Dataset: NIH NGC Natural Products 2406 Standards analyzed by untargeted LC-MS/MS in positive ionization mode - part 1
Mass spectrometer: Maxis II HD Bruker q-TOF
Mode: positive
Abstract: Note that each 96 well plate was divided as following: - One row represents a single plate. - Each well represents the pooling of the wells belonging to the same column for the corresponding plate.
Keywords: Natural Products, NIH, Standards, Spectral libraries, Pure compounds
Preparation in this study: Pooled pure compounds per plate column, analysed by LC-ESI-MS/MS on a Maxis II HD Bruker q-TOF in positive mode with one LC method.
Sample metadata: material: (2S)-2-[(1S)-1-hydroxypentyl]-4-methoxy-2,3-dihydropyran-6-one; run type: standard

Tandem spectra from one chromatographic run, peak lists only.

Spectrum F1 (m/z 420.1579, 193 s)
{"peakList": [[167.085, 4], [213.080, 4], [222.026, 3], [224.075, 7], [232.052, 4], [240.109, 4], [245.057, 3], [247.042, 32], [248.044, 9], [259.055, 11], [260.056, 6], [275.072, 4], [289.144, 8], [300.119, 5], [302.099, 6], [303.079, 4], [303.096, 3], [342.177, 13], [343.187, 3], [348.106, 7], [362.124, 6], [374.159, 11], [376.134, 3], [377.144, 69], [378.146, 20], [384.186, 28], [402.149, 18], [420.162, 100]]}

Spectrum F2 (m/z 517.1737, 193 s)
{"peakList": [[133.102, 4], [230.038, 3], [244.056, 5], [256.052, 3], [258.038, 4], [269.066, 3], [270.072, 11], [271.079, 5], [282.072, 4], [284.084, 4], [296.082, 5], [297.095, 4], [298.063, 4], [298.101, 14], [300.077, 3], [302.133, 3], [312.115, 4], [326.132, 13], [328.142, 6], [345.069, 3], [354.130, 4], [429.161, 100], [430.163, 19], [431.153, 9], [432.152, 7], [439.190, 4], [475.168, 11], [517.176, 32]]}

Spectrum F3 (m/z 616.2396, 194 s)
{"peakList": [[70.065, 19], [102.056, 18], [117.072, 10], [124.077, 11], [135.055, 9], [142.094, 13], [144.084, 51], [145.088, 12], [150.982, 10], [153.099, 19], [156.088, 10], [184.106, 10], [199.110, 37], [227.105, 14], [227.873, 12], [232.054, 20], [289.239, 11], [302.133, 34], [312.162, 12], [328.186, 11], [344.211, 11], [424.079, 12], [474.207, 41], [475.212, 10], [503.243, 11], [528.228, 100], [529.232, 21], [574.242, 22]]}

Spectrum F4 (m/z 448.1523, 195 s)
{"peakList": [[193.030, 2], [218.037, 4], [232.053, 3], [238.029, 3], [244.054, 4], [258.071, 3], [259.054, 3], [262.029, 5], [272.085, 6], [276.044, 4], [286.102, 5], [288.079, 3], [304.073, 3], [316.076, 12], [317.078, 3], [328.158, 3], [330.094, 5], [331.100, 3], [334.089, 3], [360.140, 100], [361.143, 18], [362.136, 5], [363.126, 11], [370.164, 4], [371.176, 3], [388.139, 2], [406.145, 14], [448.158, 18]]}

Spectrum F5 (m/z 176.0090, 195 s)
{"peakList": [[77.000, 11], [77.991, 16], [86.003, 31], [86.069, 4], [86.996, 4], [95.010, 100], [96.001, 16], [104.015, 27], [107.002, 7], [109.000, 5], [116.005, 28], [116.993, 5], [137.001, 3], [145.974, 5], [146.010, 14]]}

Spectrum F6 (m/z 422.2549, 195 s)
{"peakList": [[71.049, 6], [82.077, 7], [94.045, 6], [95.052, 8], [144.097, 6], [145.069, 12], [175.040, 33], [184.083, 9], [187.043, 7], [191.078, 7], [201.055, 14], [224.116, 7], [230.070, 6], [247.069, 8], [249.030, 10], [261.052, 6], [262.024, 6], [262.048, 12], [271.141, 13], [278.113, 8], [289.146, 100], [307.159, 86], [308.156, 18], [376.116, 6], [378.135, 10], [379.138, 20], [388.202, 8], [405.210, 7]]}

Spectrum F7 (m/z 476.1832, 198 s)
{"peakList": [[93.073, 6], [144.081, 8], [153.081, 6], [168.072, 7], [183.081, 5], [229.078, 11], [244.060, 11], [245.057, 7], [259.122, 16], [271.137, 7], [272.052, 9], [274.110, 7], [285.177, 5], [286.064, 47], [287.069, 6], [302.132, 8], [326.178, 8], [344.191, 9], [388.081, 5], [388.135, 100], [389.147, 27], [390.159, 6], [391.161, 10], [398.176, 6], [399.170, 8], [434.116, 6], [446.216, 15], [476.184, 20]]}

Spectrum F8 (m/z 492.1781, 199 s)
{"peakList": [[121.102, 7], [193.032, 3], [194.039, 3], [206.037, 4], [218.038, 7], [232.055, 6], [244.054, 8], [245.062, 5], [247.042, 4], [258.074, 5], [262.028, 8], [286.101, 3], [302.131, 3], [314.133, 4], [342.131, 3], [342.162, 3], [360.139, 42], [361.145, 5], [362.139, 3], [363.130, 5], [370.166, 3], [404.165, 100], [405.170, 17], [406.164, 4], [407.154, 7], [414.196, 3], [450.175, 14], [492.184, 34]]}

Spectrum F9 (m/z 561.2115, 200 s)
{"peakList": [[302.128, 17], [310.144, 18], [374.155, 100], [375.167, 18], [376.157, 61], [384.186, 52], [385.190, 14], [397.236, 14], [399.123, 15], [402.152, 19], [403.160, 34], [404.142, 44], [409.131, 13], [413.142, 14], [416.139, 16], [426.195, 61], [427.197, 29], [441.730, 15], [443.149, 16], [443.193, 14], [457.171, 18], [484.154, 76], [490.128, 20], [492.134, 38], [520.122, 22], [542.172, 14], [543.205, 66], [544.209, 51]]}

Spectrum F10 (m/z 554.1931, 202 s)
{"peakList": [[95.046, 10], [122.043, 8], [123.044, 48], [147.047, 11], [165.053, 6], [172.909, 10], [175.209, 7], [231.043, 6], [233.047, 8], [248.051, 8], [249.033, 6], [256.095, 9], [291.133, 8], [300.165, 7], [302.131, 32], [331.136, 9], [374.709, 7], [378.157, 7], [414.171, 10], [428.203, 6], [434.199, 7], [466.181, 100], [467.177, 19], [468.183, 9], [469.182, 12], [470.188, 8], [494.181, 10], [554.192, 42]]}

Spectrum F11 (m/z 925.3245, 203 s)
{"peakList": [[272.084, 3], [274.081, 2], [300.116, 4], [302.116, 4], [330.090, 3], [332.091, 2], [345.114, 2], [374.154, 100], [375.157, 43], [376.153, 67], [377.150, 17], [378.145, 3], [379.138, 5], [384.181, 5], [385.188, 2], [402.153, 2], [403.155, 3], [420.161, 9], [421.169, 4], [422.157, 7], [462.170, 77], [463.174, 42], [464.169, 53], [465.172, 10]]}

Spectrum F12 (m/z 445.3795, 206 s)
{"peakList": [[95.085, 3], [109.099, 3], [122.061, 3], [130.066, 3], [143.072, 3], [146.097, 4], [172.120, 2], [174.096, 2], [184.111, 4], [201.057, 3], [214.160, 2], [215.154, 3], [228.177, 3], [229.050, 7], [229.165, 3], [255.198, 4], [270.223, 11], [271.228, 3], [280.208, 3], [297.233, 14], [298.219, 28], [299.220, 7], [309.148, 2], [351.167, 5], [371.260, 4], [371.307, 57], [372.315, 11], [445.382, 100]]}

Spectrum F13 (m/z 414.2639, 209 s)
{"peakList": [[96.044, 14], [107.084, 19], [119.049, 11], [119.083, 16], [134.982, 12], [135.045, 100], [135.082, 17], [147.078, 15], [149.056, 11], [172.095, 13], [179.967, 15], [198.149, 12], [199.022, 11], [207.113, 16], [215.984, 24], [216.113, 13], [227.071, 17], [254.122, 12], [257.980, 16], [281.160, 30], [295.134, 15], [304.133, 11], [324.269, 12], [327.168, 28], [348.193, 11], [378.296, 11], [396.341, 17], [414.262, 17]]}

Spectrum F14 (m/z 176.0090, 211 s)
{"peakList": [[76.981, 4], [77.990, 13], [86.005, 28], [86.993, 9], [95.009, 100], [95.999, 4], [100.984, 4], [102.951, 5], [104.019, 11], [108.965, 7], [116.007, 26], [116.998, 6], [146.003, 9], [146.998, 6]]}

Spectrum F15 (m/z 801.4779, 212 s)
{"peakList": [[109.099, 4], [215.110, 2], [231.047, 5], [232.029, 2], [232.054, 8], [233.057, 2], [234.030, 3], [234.065, 2], [245.062, 5], [273.097, 3], [302.131, 100], [303.113, 4], [303.141, 5], [304.133, 14], [305.120, 7], [306.123, 3], [312.161, 5], [330.136, 3], [331.157, 2], [348.138, 14], [349.143, 5], [390.149, 67], [391.153, 7], [392.147, 9], [394.336, 5]]}

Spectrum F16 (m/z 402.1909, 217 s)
{"peakList": [[74.917, 8], [109.026, 12], [144.081, 11], [155.066, 13], [170.084, 7], [184.075, 34], [186.051, 11], [199.063, 13], [201.155, 11], [211.061, 14], [212.070, 48], [226.163, 18], [226.978, 9], [230.085, 12], [243.098, 19], [255.084, 8], [272.086, 8], [282.152, 15], [283.159, 14], [284.169, 30], [299.170, 8], [300.155, 13], [307.141, 9], [342.170, 30], [343.174, 19], [360.187, 11], [374.199, 8], [402.193, 100]]}

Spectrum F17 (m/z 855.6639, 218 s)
{"peakList": [[84.043, 26], [85.027, 23], [97.066, 12], [107.084, 16], [135.118, 30], [140.106, 13], [143.083, 17], [147.116, 13], [151.111, 13], [154.123, 13], [158.119, 37], [210.152, 13], [251.170, 21], [306.254, 17], [307.257, 13], [310.238, 14], [322.233, 13], [324.256, 86], [325.254, 23], [376.321, 52], [377.321, 15], [392.318, 97], [394.333, 100], [410.331, 68], [429.795, 13], [432.309, 21], [446.286, 24], [462.159, 13]]}

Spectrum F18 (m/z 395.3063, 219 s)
{"peakList": [[91.054, 2], [105.070, 6], [119.073, 9], [132.081, 3], [234.223, 9], [246.223, 100], [247.225, 14], [263.250, 12], [395.308, 52]]}

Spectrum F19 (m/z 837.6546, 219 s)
{"peakList": [[81.072, 7], [95.085, 7], [107.088, 4], [109.100, 4], [113.096, 8], [119.086, 3], [121.101, 4], [123.080, 3], [128.108, 3], [155.106, 6], [158.117, 5], [161.139, 3], [163.110, 3], [193.120, 5], [207.138, 4], [235.172, 6], [251.198, 5], [253.216, 13], [296.225, 3], [319.223, 7], [374.301, 4], [376.323, 8], [392.318, 52], [393.322, 4], [410.234, 3], [410.329, 100], [411.332, 19], [432.308, 3]]}

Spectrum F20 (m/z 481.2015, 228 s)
{"peakList": [[233.050, 4], [234.049, 3], [246.050, 3], [249.037, 2], [260.066, 5], [272.080, 3], [273.088, 3], [274.084, 6], [295.078, 2], [301.121, 2], [302.112, 7], [303.115, 2], [316.132, 3], [348.134, 2], [349.122, 5], [363.136, 2], [391.187, 7], [392.188, 26], [393.185, 100], [394.188, 16], [395.178, 4], [396.173, 5], [401.221, 3], [402.207, 3], [421.177, 2], [439.189, 7], [481.204, 22]]}

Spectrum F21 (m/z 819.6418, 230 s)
{"peakList": [[81.070, 8], [91.054, 3], [93.070, 5], [95.088, 3], [109.100, 4], [126.056, 3], [131.085, 3], [135.083, 3], [145.103, 7], [152.106, 7], [153.118, 3], [154.124, 14], [170.117, 5], [180.137, 3], [182.118, 37], [257.226, 7], [275.232, 3], [278.209, 6], [285.221, 4], [358.313, 4], [374.309, 7], [376.321, 13], [390.270, 3], [390.292, 4], [392.318, 100], [393.322, 22], [394.326, 5], [430.288, 4]]}

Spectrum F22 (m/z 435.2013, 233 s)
{"peakList": [[123.116, 4], [163.039, 3], [175.076, 4], [179.034, 4], [183.083, 5], [185.059, 4], [199.074, 6], [213.054, 3], [217.087, 4], [221.043, 5], [227.068, 5], [227.104, 4], [241.086, 4], [245.081, 6], [255.104, 3], [273.149, 5], [283.134, 6], [284.142, 4], [285.147, 4], [301.146, 5], [311.131, 6], [315.160, 5], [329.140, 25], [330.142, 6], [343.155, 18], [361.164, 7], [403.177, 100], [404.181, 19]]}

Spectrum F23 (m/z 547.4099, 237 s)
{"peakList": [[71.051, 6], [81.070, 17], [95.083, 11], [109.101, 8], [116.036, 7], [122.067, 6], [135.085, 6], [135.113, 6], [142.123, 21], [143.081, 6], [144.103, 6], [145.103, 7], [147.079, 7], [149.128, 6], [175.151, 8], [198.187, 6], [217.194, 8], [235.214, 10], [252.194, 7], [306.265, 6], [346.277, 5], [358.319, 9], [376.324, 100], [377.324, 12], [378.325, 5], [430.330, 7], [456.313, 14], [458.338, 9]]}

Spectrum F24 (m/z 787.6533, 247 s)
{"peakList": [[74.099, 4], [79.054, 5], [83.048, 4], [84.043, 8], [91.057, 3], [107.085, 7], [109.101, 10], [111.047, 3], [112.115, 5], [121.099, 3], [131.088, 6], [140.107, 25], [159.112, 4], [185.130, 3], [194.133, 4], [292.303, 4], [312.161, 4], [320.301, 4], [358.303, 4], [362.308, 6], [376.322, 100], [377.323, 17], [392.317, 10], [393.327, 11], [394.321, 5], [430.274, 3], [518.398, 5], [604.423, 4]]}

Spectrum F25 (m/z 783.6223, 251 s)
{"peakList": [[74.098, 3], [79.052, 2], [95.085, 6], [97.065, 3], [107.084, 2], [109.028, 3], [109.101, 4], [113.097, 2], [121.103, 2], [215.177, 3], [221.153, 5], [223.205, 3], [235.169, 4], [249.149, 7], [251.200, 7], [319.229, 13], [392.316, 100], [393.320, 16], [414.298, 5]]}

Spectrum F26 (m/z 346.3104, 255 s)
{"peakList": [[81.066, 6], [86.097, 13], [95.072, 7], [112.075, 16], [113.076, 6], [135.114, 4], [138.089, 9], [139.116, 6], [140.109, 13], [146.016, 4], [154.122, 8], [166.122, 9], [167.123, 5], [180.140, 3], [182.154, 4], [196.164, 9], [244.218, 5], [250.216, 6], [265.238, 4], [268.274, 3], [318.316, 4], [344.757, 4], [346.315, 100]]}

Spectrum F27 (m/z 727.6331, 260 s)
{"peakList": [[72.081, 2], [79.057, 2], [141.125, 2], [152.112, 3], [209.161, 2], [224.242, 2], [252.202, 5], [259.239, 2], [287.242, 5], [289.253, 2], [292.218, 3], [332.298, 4], [349.286, 3], [350.307, 19], [351.316, 3], [360.330, 100], [361.330, 18], [362.305, 3], [481.392, 2]]}

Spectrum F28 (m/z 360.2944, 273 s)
{"peakList": [[79.021, 100], [80.022, 2], [81.069, 6], [83.086, 6], [86.060, 3], [86.096, 2], [93.069, 2], [97.066, 9], [107.081, 5], [111.082, 3], [111.116, 5], [114.091, 5], [121.100, 10], [123.120, 4], [135.117, 8], [139.118, 3], [142.123, 5], [149.133, 9], [151.149, 6], [153.126, 10], [167.147, 2], [170.153, 3], [226.216, 4], [240.228, 3], [247.245, 3], [265.256, 27], [282.281, 74], [283.286, 8]]}

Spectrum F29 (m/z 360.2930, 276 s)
{"peakList": [[70.064, 4], [79.022, 100], [85.103, 5], [97.106, 12], [105.044, 7], [107.083, 4], [111.079, 6], [111.116, 9], [112.117, 4], [114.092, 6], [121.101, 5], [128.107, 4], [135.117, 9], [139.111, 11], [149.130, 6], [154.124, 3], [163.147, 8], [167.154, 4], [170.152, 7], [212.204, 5], [226.222, 4], [240.275, 7], [247.240, 16], [265.252, 21], [266.258, 6], [271.901, 5], [282.281, 87], [283.285, 13]]}

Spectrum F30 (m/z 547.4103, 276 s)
{"peakList": [[81.072, 4], [93.068, 11], [95.086, 7], [97.063, 2], [107.050, 5], [107.087, 6], [109.102, 2], [119.089, 8], [121.097, 4], [131.082, 2], [135.117, 3], [142.124, 3], [143.170, 2], [170.187, 4], [173.140, 3], [175.151, 2], [235.169, 3], [275.238, 6], [277.250, 3], [290.251, 6], [292.266, 3], [303.231, 4], [308.260, 5], [360.327, 31], [361.331, 4], [376.323, 100], [377.325, 11]]}

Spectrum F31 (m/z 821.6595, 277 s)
{"peakList": [[74.097, 9], [81.071, 8], [85.028, 5], [93.070, 8], [95.085, 7], [97.099, 5], [119.086, 5], [128.107, 13], [133.103, 6], [135.117, 9], [140.107, 7], [149.133, 7], [156.102, 10], [157.110, 63], [158.118, 13], [294.244, 5], [324.257, 16], [336.255, 8], [354.262, 19], [368.286, 6], [376.324, 38], [377.331, 7], [392.317, 15], [394.334, 100], [395.339, 19], [410.330, 68], [411.334, 11], [803.657, 12]]}

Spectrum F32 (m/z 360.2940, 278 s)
{"peakList": [[79.021, 100], [81.070, 18], [82.071, 17], [83.083, 13], [85.099, 9], [86.059, 8], [95.088, 24], [96.097, 11], [97.100, 11], [105.046, 8], [109.103, 13], [118.842, 7], [121.094, 9], [123.113, 9], [128.104, 9], [135.117, 14], [156.133, 10], [165.166, 8], [184.893, 6], [187.151, 7], [203.932, 10], [217.200, 6], [219.174, 10], [223.210, 8], [282.280, 18], [287.241, 26], [292.267, 9], [300.888, 7]]}

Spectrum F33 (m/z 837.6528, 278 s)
{"peakList": [[74.094, 8], [81.070, 10], [95.086, 14], [123.117, 8], [128.107, 16], [135.117, 7], [137.092, 6], [142.124, 9], [156.102, 19], [157.109, 84], [158.116, 11], [171.115, 8], [186.111, 9], [294.246, 8], [306.241, 7], [320.253, 7], [324.255, 18], [336.257, 14], [354.265, 22], [360.331, 8], [376.323, 53], [377.331, 16], [392.321, 11], [394.334, 100], [395.340, 14], [410.327, 58], [411.334, 10], [803.657, 9]]}

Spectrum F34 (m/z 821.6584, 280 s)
{"peakList": [[74.097, 10], [81.070, 6], [109.101, 7], [121.100, 10], [128.109, 7], [140.109, 7], [149.132, 8], [156.099, 8], [157.110, 68], [158.115, 14], [235.206, 7], [324.251, 7], [326.238, 11], [336.252, 10], [354.270, 16], [355.266, 6], [376.323, 44], [377.328, 12], [392.321, 16], [394.333, 100], [395.336, 35], [396.348, 7], [410.329, 68], [411.331, 17], [426.327, 23], [427.327, 19], [428.331, 7], [803.655, 13]]}

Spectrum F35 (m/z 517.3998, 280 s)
{"peakList": [[84.082, 5], [86.096, 4], [95.086, 3], [112.076, 11], [153.118, 3], [159.118, 2], [166.126, 2], [236.205, 2], [346.312, 100], [347.317, 21]]}

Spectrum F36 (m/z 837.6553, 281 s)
{"peakList": [[74.096, 14], [79.053, 16], [81.070, 12], [85.021, 13], [93.068, 15], [100.043, 21], [107.087, 21], [109.064, 12], [121.101, 14], [128.107, 19], [156.103, 33], [157.110, 100], [158.114, 14], [161.134, 17], [280.235, 16], [296.223, 21], [308.221, 15], [317.177, 11], [326.245, 10], [368.272, 12], [376.320, 54], [377.324, 26], [392.316, 14], [394.332, 97], [395.336, 15], [410.326, 57], [411.339, 11], [426.321, 14]]}

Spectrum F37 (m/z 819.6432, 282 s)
{"peakList": [[74.097, 14], [81.070, 9], [84.046, 8], [93.071, 9], [95.085, 13], [109.102, 16], [119.085, 12], [128.107, 22], [135.116, 12], [140.108, 7], [156.101, 13], [157.110, 100], [158.118, 19], [324.257, 10], [336.254, 9], [354.267, 16], [358.314, 14], [374.308, 8], [376.325, 51], [392.319, 31], [393.319, 9], [394.333, 77], [395.331, 14], [408.314, 9], [410.329, 34], [426.324, 82], [427.330, 18], [819.650, 9]]}

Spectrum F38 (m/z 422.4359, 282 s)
{"peakList": [[98.028, 2], [125.077, 3], [324.363, 100], [325.334, 2], [325.369, 18], [422.437, 43]]}

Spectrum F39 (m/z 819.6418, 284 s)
{"peakList": [[74.097, 13], [81.068, 9], [95.085, 14], [107.050, 8], [119.086, 9], [128.107, 13], [140.109, 10], [154.125, 9], [156.103, 13], [157.110, 100], [158.113, 9], [170.116, 7], [180.139, 11], [292.228, 9], [296.219, 8], [320.257, 9], [326.234, 13], [360.330, 30], [374.307, 11], [376.324, 37], [377.328, 11], [392.317, 10], [394.335, 31], [410.327, 47], [411.322, 12], [426.325, 91], [427.323, 15], [819.646, 10]]}

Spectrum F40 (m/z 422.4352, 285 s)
{"peakList": [[83.043, 11], [97.100, 11], [186.117, 7], [195.121, 8], [324.369, 100], [325.369, 31], [326.371, 6], [360.306, 6], [405.417, 6], [422.433, 84]]}

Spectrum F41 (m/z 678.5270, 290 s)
{"peakList": [[74.098, 4], [81.068, 5], [95.087, 8], [96.045, 3], [97.065, 4], [100.039, 4], [109.103, 6], [119.084, 5], [128.107, 11], [133.099, 5], [135.114, 3], [140.105, 6], [147.116, 3], [156.104, 11], [157.110, 64], [158.111, 10], [161.131, 4], [179.144, 3], [186.112, 6], [253.218, 5], [390.294, 5], [392.317, 6], [394.334, 3], [410.326, 10], [411.338, 3], [426.322, 100], [427.328, 18], [625.510, 3]]}

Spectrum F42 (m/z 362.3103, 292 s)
{"peakList": [[71.085, 7], [79.020, 36], [79.052, 2], [85.099, 3], [87.099, 2], [96.085, 3], [102.091, 2], [141.930, 2], [152.951, 3], [158.151, 2], [166.940, 2], [213.144, 2], [272.895, 2], [282.279, 3], [284.295, 100], [285.295, 18], [298.879, 3]]}

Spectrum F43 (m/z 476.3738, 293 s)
{"peakList": [[81.034, 4], [93.059, 6], [94.073, 4], [95.085, 12], [96.048, 6], [109.101, 11], [128.108, 5], [131.000, 5], [140.099, 6], [152.105, 4], [161.012, 4], [177.165, 4], [204.052, 7], [214.049, 6], [236.120, 6], [238.076, 8], [244.044, 4], [262.219, 5], [287.238, 8], [314.103, 5], [346.269, 7], [346.311, 43], [347.330, 9], [358.138, 4], [360.330, 100], [361.329, 11], [380.175, 6], [385.317, 4]]}

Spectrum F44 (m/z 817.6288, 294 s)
{"peakList": [[74.097, 9], [81.069, 8], [91.052, 6], [95.085, 11], [107.083, 9], [109.099, 7], [128.107, 6], [131.082, 7], [133.101, 6], [156.100, 10], [157.109, 100], [158.112, 9], [186.113, 17], [320.233, 6], [360.329, 10], [374.307, 17], [375.301, 7], [376.324, 9], [390.301, 7], [392.323, 15], [394.330, 9], [410.326, 38], [411.329, 7], [426.319, 41], [427.322, 9], [746.597, 7], [763.598, 12], [765.611, 7]]}

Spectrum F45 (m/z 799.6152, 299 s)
{"peakList": [[81.072, 13], [95.086, 32], [107.085, 19], [109.101, 28], [121.099, 14], [122.105, 12], [128.105, 21], [156.102, 16], [157.108, 100], [163.149, 13], [273.219, 14], [290.248, 11], [320.262, 13], [360.326, 79], [361.333, 17], [374.304, 45], [375.304, 13], [376.321, 19], [408.312, 21], [410.324, 13], [426.322, 88], [427.323, 15], [440.301, 12], [763.597, 41], [764.605, 12], [765.599, 13], [781.596, 19], [799.607, 14]]}

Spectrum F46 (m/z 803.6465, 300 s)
{"peakList": [[79.053, 7], [84.044, 7], [93.071, 6], [95.085, 12], [107.083, 8], [128.106, 11], [131.083, 6], [140.107, 14], [149.135, 6], [156.100, 13], [157.108, 65], [166.125, 6], [186.110, 6], [306.241, 7], [324.253, 8], [336.250, 17], [358.311, 8], [360.325, 31], [361.328, 7], [376.322, 100], [377.328, 17], [392.314, 28], [393.317, 9], [394.322, 6], [410.327, 72], [411.327, 11], [693.525, 8], [785.624, 8]]}

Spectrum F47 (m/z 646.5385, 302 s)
{"peakList": [[79.962, 14], [84.081, 9], [95.066, 9], [95.086, 12], [107.048, 17], [128.105, 8], [151.100, 9], [151.155, 8], [156.103, 15], [157.108, 60], [169.109, 20], [186.117, 12], [237.223, 12], [253.215, 12], [259.238, 10], [296.369, 11], [358.313, 22], [359.310, 11], [360.326, 100], [361.326, 29], [362.301, 12], [375.305, 12], [376.322, 21], [392.317, 19], [410.322, 54], [411.338, 23], [610.511, 18], [629.443, 8]]}

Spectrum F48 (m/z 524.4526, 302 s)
{"peakList": [[85.101, 75], [89.058, 31], [95.084, 28], [97.066, 47], [99.113, 28], [111.116, 27], [131.080, 46], [133.084, 27], [145.121, 19], [151.148, 39], [191.166, 42], [210.180, 36], [235.202, 64], [260.240, 63], [270.310, 67], [271.320, 59], [287.257, 37], [301.178, 30], [349.297, 100], [350.156, 39], [421.321, 23], [463.664, 47], [488.417, 78], [490.444, 20]]}

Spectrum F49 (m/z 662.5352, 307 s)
{"peakList": [[74.095, 10], [81.069, 8], [84.020, 6], [95.084, 12], [100.042, 6], [105.070, 8], [107.086, 10], [109.100, 6], [121.100, 9], [125.096, 5], [128.106, 6], [135.117, 14], [149.133, 7], [152.107, 5], [154.122, 6], [156.103, 10], [157.110, 76], [182.120, 7], [253.216, 12], [275.238, 7], [280.226, 6], [360.325, 9], [376.319, 28], [392.316, 8], [393.320, 5], [410.323, 5], [426.323, 100], [427.328, 12]]}

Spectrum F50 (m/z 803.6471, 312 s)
{"peakList": [[81.069, 5], [93.069, 4], [95.085, 7], [107.085, 4], [109.101, 4], [119.083, 3], [121.100, 4], [128.107, 6], [133.100, 3], [149.131, 3], [156.102, 3], [157.109, 26], [158.113, 3], [161.129, 3], [180.136, 4], [201.163, 3], [278.251, 3], [287.235, 3], [290.248, 3], [292.228, 4], [320.257, 17], [334.275, 3], [360.326, 100], [361.330, 19], [376.321, 24], [377.322, 4], [410.325, 7], [769.647, 3]]}

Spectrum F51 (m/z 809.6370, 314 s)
{"peakList": [[179.092, 3], [259.189, 4], [270.142, 7], [273.207, 4], [277.218, 5], [301.245, 3], [302.248, 4], [314.210, 38], [315.215, 10], [328.226, 16], [342.238, 100], [343.246, 24], [356.254, 24], [360.327, 3], [384.289, 3], [398.304, 47], [399.302, 13], [400.317, 27], [401.324, 8], [429.307, 16], [430.307, 3], [432.308, 4], [457.300, 4], [457.340, 30], [458.345, 8], [555.411, 26], [556.416, 6], [809.637, 14]]}
